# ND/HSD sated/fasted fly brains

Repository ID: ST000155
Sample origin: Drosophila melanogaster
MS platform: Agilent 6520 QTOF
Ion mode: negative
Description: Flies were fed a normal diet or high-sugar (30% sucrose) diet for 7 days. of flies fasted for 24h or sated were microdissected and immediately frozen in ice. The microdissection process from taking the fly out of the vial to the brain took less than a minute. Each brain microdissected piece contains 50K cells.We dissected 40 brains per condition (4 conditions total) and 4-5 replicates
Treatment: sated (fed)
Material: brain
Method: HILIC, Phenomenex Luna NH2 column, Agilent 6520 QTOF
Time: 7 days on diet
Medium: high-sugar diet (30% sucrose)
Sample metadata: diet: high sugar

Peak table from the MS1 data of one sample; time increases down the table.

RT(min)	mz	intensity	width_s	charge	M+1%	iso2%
2.74	258.920	1.0e3	11	-	-	-
2.74	193.065	9.8e2	9	-	-	-
2.74	628.551	7.6e2	5	1	46	-
2.74	386.815	6.8e2	13	-	-	-
2.75	292.227	6.4e2	5	-	-	-
2.77	132.936	1.4e3	9	-	-	-
2.77	623.572	1.3e3	11	-	-	-
2.77	227.200	1.3e3	36	-	-	-
2.77	624.566	1.2e3	13	-	-	-
2.77	651.603	1.1e3	11	1	57	-
2.79	156.951	1.1e3	9	-	-	-
2.79	192.901	1.1e3	11	-	-	-
2.79	352.854	8.3e2	10	-	-	-
2.79	134.046	8.0e2	6	-	-	-
2.79	285.045	8.0e2	7	-	-	-
2.79	233.041	6.4e2	5	-	-	-
2.80	155.946	1.5e3	48	-	-	-
2.80	810.534	1.0e3	10	1	58	-
2.84	826.518	1.4e3	12	1	35	53
2.84	752.552	1.1e3	8	1	51	-
2.85	270.881	1.6e3	11	-	-	-
2.85	801.496	7.8e2	10	-	-	-
2.85	860.502	6.9e2	7	-	-	-
2.89	674.509	1.6e3	7	-	-	-
2.89	676.525	1.5e3	8	1	49	-
2.89	253.218	1.5e3	6	-	-	-
2.89	798.492	1.1e3	13	1	55	87
2.89	684.463	8.3e2	8	-	-	-
2.89	820.499	6.6e2	9	-	-	-
2.89	762.507	6.3e2	8	-	-	-
2.90	824.516	1.1e3	9	1	44	-
2.90	822.504	1.1e3	5	-	-	-
2.90	797.507	1.0e3	9	-	-	-
2.90	706.990	6.6e2	18	-	-	-
2.90	840.479	6.3e2	10	-	-	-
2.92	662.473	1.7e3	7	1	38	-
2.92	285.045	8.6e2	31	-	-	-
2.92	796.485	8.5e2	8	-	-	-
2.92	774.472	6.3e2	7	-	-	-
2.95	205.159	1.2e3	21	-	-	-
